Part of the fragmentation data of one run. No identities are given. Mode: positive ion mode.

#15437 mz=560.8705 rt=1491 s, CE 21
(76.9163; 48);(142.0346; 42);(158.9643; 100);
(218.7967; 41);(301.0031; 44);(336.9875; 45);
(357.3400; 41);(391.2914; 42)

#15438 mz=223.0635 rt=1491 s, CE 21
(55.9778; 11);(149.0231; 31);(184.9644; 13);
(196.9373; 12);(223.0634; 100)

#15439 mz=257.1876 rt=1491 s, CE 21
(60.0888; 11);(191.9221; 15);(203.0854; 100);
(227.9258; 13);(257.1876; 97)

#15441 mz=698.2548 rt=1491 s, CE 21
(74.0109; 15);(93.9471; 15);(108.1105; 15);
(172.1188; 15);(202.0898; 31);(221.0847; 34);
(225.0432; 34);(239.0951; 52);(295.1029; 33);
(299.0623; 22);(362.4338; 16);(369.1201; 22);
(698.2554; 100)

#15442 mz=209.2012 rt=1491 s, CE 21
(133.9046; 2);(149.0233; 2);(206.2306; 2);
(209.2011; 100)

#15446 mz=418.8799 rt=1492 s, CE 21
(51.5042; 15);(58.7535; 14);(64.8201; 16);
(81.9614; 18);(87.7736; 17);(179.2406; 14);
(179.2523; 13);(202.0774; 100);(203.0840; 21)

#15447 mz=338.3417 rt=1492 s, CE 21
(65.9199; 12);(202.0778; 100);(203.0821; 13);
(282.7383; 13);(338.3421; 80)

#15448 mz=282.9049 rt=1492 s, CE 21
(77.0089; 20);(101.0956; 16);(202.0779; 100);
(276.7758; 18)

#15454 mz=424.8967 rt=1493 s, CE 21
(158.9639; 100);(202.0778; 100);(203.0851; 30);
(205.0776; 16);(281.1806; 16);(288.9231; 24);
(383.1628; 16);(411.3960; 18);(424.8969; 58)

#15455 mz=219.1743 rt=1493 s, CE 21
(48.9707; 7);(64.0931; 6);(74.8785; 6);
(202.0777; 40);(203.0824; 10);(219.1741; 100)

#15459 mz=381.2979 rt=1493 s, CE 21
(57.0660; 82);(63.9024; 79);(87.9361; 84);
(139.0535; 94);(163.1085; 100);(189.7864; 90);
(215.1487; 86);(304.2233; 95);(367.4431; 96);
(381.3005; 99)

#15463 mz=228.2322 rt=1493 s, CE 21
(56.9464; 6);(121.0188; 6);(162.9053; 7);
(182.9778; 5);(202.0772; 25);(217.0682; 6);
(228.2322; 100)

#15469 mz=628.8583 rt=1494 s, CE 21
(77.9980; 10);(96.0816; 11);(143.0798; 12);
(158.9644; 17);(172.1891; 12);(191.2071; 13);
(202.0777; 100);(203.0855; 12);(326.9444; 12);
(492.8843; 13)

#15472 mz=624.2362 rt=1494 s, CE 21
(74.9619; 11);(203.0850; 100);(205.9855; 12);
(221.0843; 32);(225.0422; 17);(239.0954; 23);
(295.1027; 21);(624.2385; 35)

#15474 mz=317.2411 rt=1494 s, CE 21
(55.9751; 34);(63.9803; 36);(68.9933; 33);
(102.1279; 100);(137.1664; 35);(158.9622; 43);
(295.0799; 39)

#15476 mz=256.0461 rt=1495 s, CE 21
(52.0789; 6);(124.9578; 7);(194.0093; 50);
(256.0459; 100)

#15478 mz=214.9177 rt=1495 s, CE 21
(51.9549; 30);(74.0964; 33);(92.0728; 37);
(154.1591; 100);(155.9485; 31);(166.0904; 31);
(214.9176; 40)

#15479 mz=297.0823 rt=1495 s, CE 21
(79.9010; 49);(207.1854; 63);(208.1890; 100);
(267.1326; 51);(281.0511; 72)

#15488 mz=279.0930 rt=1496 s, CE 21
(80.9479; 11);(115.9983; 9);(116.9507; 8);
(122.1633; 10);(149.0234; 100);(167.0334; 16);
(190.7835; 11);(251.0702; 20);(279.0929; 59)

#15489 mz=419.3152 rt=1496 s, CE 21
(61.8871; 100);(80.0835; 78);(92.0250; 77);
(215.9926; 79);(223.2256; 78);(259.0859; 84);
(301.7384; 78)

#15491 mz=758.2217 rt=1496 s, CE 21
(116.1360; 3);(149.0449; 5);(167.0552; 5);
(203.0856; 21);(221.0849; 5);(225.0436; 5);
(239.0948; 7);(281.0512; 13);(299.0618; 29);
(341.0194; 3);(344.9777; 3);(355.0698; 14);
(359.0288; 17);(415.0371; 13);(429.0897; 15);
(503.1066; 10);(632.1181; 3);(758.2216; 100)

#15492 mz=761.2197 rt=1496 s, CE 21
(81.8997; 8);(124.9998; 9);(184.0647; 9);
(184.0732; 50);(299.0609; 11);(307.8821; 10);
(371.3968; 8);(732.0966; 8);(744.2588; 7);
(761.2213; 100)

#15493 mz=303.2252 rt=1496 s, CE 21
(57.9200; 42);(102.1278; 100);(148.1538; 44);
(176.9818; 41)

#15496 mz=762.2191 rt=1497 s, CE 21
(184.0736; 31);(480.7266; 15);(762.2200; 100)

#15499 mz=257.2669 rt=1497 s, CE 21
(203.0855; 43);(257.2670; 100)

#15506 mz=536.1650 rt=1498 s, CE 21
(69.0463; 37);(92.8970; 39);(149.1392; 35);
(202.0897; 65);(299.0610; 49);(332.4030; 43);
(415.0369; 49);(474.4776; 40);(494.7822; 43);
(519.1352; 38);(536.1641; 100)

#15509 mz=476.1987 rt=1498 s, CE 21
(167.0777; 20);(203.0852; 100);(270.7555; 21);
(279.2380; 20)

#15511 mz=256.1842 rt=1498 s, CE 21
(63.9428; 2);(109.1175; 2);(122.9411; 2);
(194.0091; 14);(202.0664; 3);(226.0012; 2);
(256.1841; 100)

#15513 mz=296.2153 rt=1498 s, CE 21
(60.0479; 5);(90.9768; 12);(125.1074; 25);
(133.9336; 5);(207.1853; 39);(296.2152; 100)

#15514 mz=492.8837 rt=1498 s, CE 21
(102.1279; 77);(158.9642; 57);(201.1033; 17);
(203.0857; 100);(317.6572; 13);(490.3234; 18);
(492.8846; 21)

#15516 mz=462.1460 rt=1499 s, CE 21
(51.8741; 86);(88.2622; 91);(102.4526; 100);
(107.5203; 91);(128.4289; 76)

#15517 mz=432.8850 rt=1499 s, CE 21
(76.9808; 14);(89.9698; 13);(95.0779; 16);
(98.9841; 29);(203.0853; 100);(294.2285; 18)

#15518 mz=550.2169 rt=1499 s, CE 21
(114.9175; 100);(117.0629; 92);(145.8848; 85);
(419.3507; 95);(468.9786; 87);(528.9197; 94)

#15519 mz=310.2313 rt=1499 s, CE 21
(153.8595; 14);(207.1855; 33);(254.8566; 15);
(310.2321; 100)

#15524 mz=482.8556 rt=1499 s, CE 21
(80.9480; 100);(81.9895; 66);(110.0913; 64);
(218.8078; 59);(438.6521; 66);(456.0873; 61)

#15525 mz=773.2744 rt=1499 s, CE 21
(117.5275; 64);(122.7290; 52);(279.4984; 57);
(685.2071; 54);(773.2725; 100)

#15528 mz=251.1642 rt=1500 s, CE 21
(98.9838; 18);(118.0763; 15);(137.9397; 14);
(213.7719; 14);(223.0755; 29);(251.1641; 100)

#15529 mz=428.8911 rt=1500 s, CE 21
(73.0467; 16);(77.0084; 17);(98.9841; 27);
(123.9844; 19);(190.8703; 17);(201.8144; 17);
(203.0849; 100);(208.9536; 17);(212.1284; 17);
(216.1704; 19);(265.3305; 17);(315.9608; 16);
(359.0281; 59)

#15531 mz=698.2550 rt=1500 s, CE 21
(153.8880; 17);(221.0849; 26);(225.0435; 26);
(239.0950; 45);(295.1037; 38);(299.0621; 23);
(360.1624; 18);(369.1198; 32);(496.0003; 20);
(616.7545; 19);(659.4879; 18);(698.2526; 100)

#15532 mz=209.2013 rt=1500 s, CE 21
(209.1171; 5);(209.1324; 6);(209.1534; 13);
(209.1650; 5);(209.2012; 100)

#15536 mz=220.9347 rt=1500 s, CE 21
(88.9809; 13);(90.9767; 75);(165.0541; 14);
(203.0852; 100);(220.9343; 26)

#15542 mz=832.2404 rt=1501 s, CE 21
(203.0854; 37);(218.8618; 4);(219.1113; 4);
(221.0843; 10);(239.0954; 7);(281.0510; 8);
(285.0099; 5);(299.0618; 17);(344.9765; 5);
(355.0699; 43);(359.0303; 5);(429.0898; 8);
(551.5955; 4);(832.2401; 100)

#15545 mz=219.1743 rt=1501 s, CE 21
(51.0536; 7);(55.9203; 5);(93.9189; 5);
(131.8876; 5);(156.0270; 5);(161.9507; 5);
(219.1744; 100)

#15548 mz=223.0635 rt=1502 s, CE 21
(73.9988; 14);(99.8895; 16);(140.8511; 17);
(146.9781; 15);(149.0233; 28);(199.8649; 14);
(203.0856; 77);(223.0639; 100)

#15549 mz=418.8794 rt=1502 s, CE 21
(59.0683; 17);(69.0852; 17);(70.9360; 16);
(90.9766; 30);(203.0850; 100);(231.9405; 19);
(282.9054; 21);(353.7438; 20);(377.8651; 21)

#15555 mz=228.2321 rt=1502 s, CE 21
(163.9676; 5);(164.1530; 5);(203.0850; 31);
(212.9429; 5);(222.2093; 7);(228.2321; 100)

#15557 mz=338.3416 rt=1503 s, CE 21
(53.0644; 11);(117.8794; 12);(153.0139; 12);
(162.8238; 12);(331.6766; 12);(338.3424; 100)

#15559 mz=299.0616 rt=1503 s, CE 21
(63.0055; 100);(201.8440; 88);(222.9882; 81);
(236.8924; 88)

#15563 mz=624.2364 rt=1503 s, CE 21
(221.0845; 52);(225.0432; 43);(337.3030; 40);
(624.2339; 100)

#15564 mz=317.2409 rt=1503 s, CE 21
(81.8830; 18);(102.1278; 73);(192.2463; 19);
(203.0851; 100);(210.1675; 17)

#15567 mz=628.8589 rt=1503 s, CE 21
(74.3261; 17);(79.7280; 20);(93.3082; 21);
(98.1610; 21);(103.4550; 21);(134.2912; 19);
(138.2678; 17);(203.0860; 100);(259.7891; 22);
(545.1929; 21)

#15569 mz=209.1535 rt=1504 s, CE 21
(73.9894; 15);(203.0855; 91);(209.1535; 100)

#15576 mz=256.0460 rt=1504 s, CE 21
(108.1261; 7);(194.0094; 56);(199.9600; 8);
(202.0779; 51);(256.0456; 100)

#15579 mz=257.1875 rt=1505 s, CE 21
(111.9530; 9);(145.9320; 9);(178.0325; 8);
(194.8484; 9);(202.0777; 36);(203.0825; 8);
(257.1877; 100)

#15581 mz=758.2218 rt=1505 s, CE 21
(149.0450; 7);(167.0557; 5);(202.0777; 11);
(203.0839; 3);(221.0844; 6);(225.0437; 4);
(239.0952; 7);(281.0509; 13);(295.1022; 3);
(299.0617; 32);(341.0178; 5);(344.9769; 5);
(355.0695; 10);(359.0274; 15);(415.0363; 13);
(429.0879; 16);(503.1073; 10);(758.2215; 100)

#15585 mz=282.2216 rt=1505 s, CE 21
(109.9138; 18);(119.9632; 19);(128.9309; 18);
(132.8794; 18);(156.0105; 25);(202.0776; 96);
(203.0851; 26);(282.2209; 100)

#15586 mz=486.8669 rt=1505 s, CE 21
(174.0502; 17);(202.0780; 100);(203.0844; 15);
(224.1608; 19);(422.3553; 20);(476.4996; 16)

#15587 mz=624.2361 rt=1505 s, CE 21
(72.4340; 13);(101.8526; 15);(155.3643; 14);
(202.0772; 100);(209.2736; 15);(230.5025; 15);
(239.9281; 16);(368.6320; 16)

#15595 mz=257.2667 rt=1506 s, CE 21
(57.0496; 7);(99.0338; 6);(143.8927; 7);
(194.1209; 6);(202.0776; 43);(257.2666; 100)

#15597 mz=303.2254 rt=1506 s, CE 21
(88.0708; 24);(102.1277; 67);(202.0775; 100);
(241.1829; 22)

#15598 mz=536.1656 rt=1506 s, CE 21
(58.9873; 13);(87.0117; 12);(139.1843; 14);
(177.9087; 13);(202.0778; 100);(243.9003; 14);
(291.0587; 13);(299.0626; 30);(344.8584; 14);
(415.0370; 17);(415.8527; 13);(457.5534; 15);
(501.6602; 14);(536.1635; 39)

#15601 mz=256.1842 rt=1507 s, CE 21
(133.1151; 2);(174.1060; 2);(194.0090; 14);
(238.0951; 2);(256.1841; 100)

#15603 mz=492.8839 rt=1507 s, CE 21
(102.1277; 76);(158.9640; 45);(164.8724; 12);
(203.0852; 100);(227.2033; 13);(331.1240; 15);
(404.3275; 13);(492.8828; 20)

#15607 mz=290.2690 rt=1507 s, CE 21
(63.1193; 47);(71.6137; 43);(72.4893; 42);
(77.3198; 40);(81.5609; 40);(104.9616; 42);
(132.7094; 43);(183.5450; 40);(277.8324; 52);
(290.2691; 100)

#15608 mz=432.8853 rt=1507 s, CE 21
(96.0651; 60);(98.9841; 98);(159.0578; 60);
(233.1033; 66);(277.8102; 74);(319.3228; 67);
(340.3532; 67);(432.8858; 100)

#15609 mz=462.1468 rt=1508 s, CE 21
(50.4269; 15);(62.5407; 14);(65.6078; 12);
(69.0793; 14);(75.1731; 15);(103.3968; 14);
(137.9527; 17);(141.6121; 14);(203.0858; 100);
(216.5440; 15);(460.5986; 14)

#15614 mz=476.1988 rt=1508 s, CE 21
(98.9059; 100);(207.2475; 100);(230.8087; 95);
(402.6876; 87)

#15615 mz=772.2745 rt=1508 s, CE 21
(93.0355; 60);(221.0850; 100);(233.0922; 52);
(621.3552; 62);(711.3239; 59);(772.2729; 89)

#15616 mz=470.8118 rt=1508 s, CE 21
(50.9098; 84);(55.9280; 83);(109.0472; 100);
(125.1181; 89);(141.0875; 93);(206.0527; 85);
(341.4150; 85);(378.0896; 83);(462.4153; 88)

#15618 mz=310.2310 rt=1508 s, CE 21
(68.0218; 17);(124.0825; 19);(130.9138; 19);
(197.8894; 21);(207.1858; 55);(310.2309; 100)

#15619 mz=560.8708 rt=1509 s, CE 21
(68.9702; 14);(117.9548; 16);(158.9642; 22);
(203.0849; 100);(520.5500; 16)

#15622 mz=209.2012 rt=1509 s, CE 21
(64.0883; 2);(122.0986; 2);(165.0432; 2);
(179.1562; 2);(209.2010; 100)

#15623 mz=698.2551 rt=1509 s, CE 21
(215.8250; 19);(221.0844; 46);(225.0426; 26);
(239.0948; 54);(295.1035; 31);(369.1226; 50);
(444.1595; 19);(698.2543; 100)

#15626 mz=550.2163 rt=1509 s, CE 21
(80.9477; 74);(84.0222; 72);(175.0444; 64);
(202.0897; 100);(214.9763; 59);(241.7692; 63)

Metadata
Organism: Homo sapiens; human cytomegalovirus
MS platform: Thermo Orbitrap Exploris 240
Method: positive mode, reversed phase C18
Material: cultured primary fibroblast cells
Strain: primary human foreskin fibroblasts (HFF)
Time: 72 hours post infection
Treatment: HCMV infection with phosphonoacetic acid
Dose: 100 ug/mL
Data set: Measuring PC lipids in HCMV infected fibroblasts treated with phosphonoacetic acid (PAA).
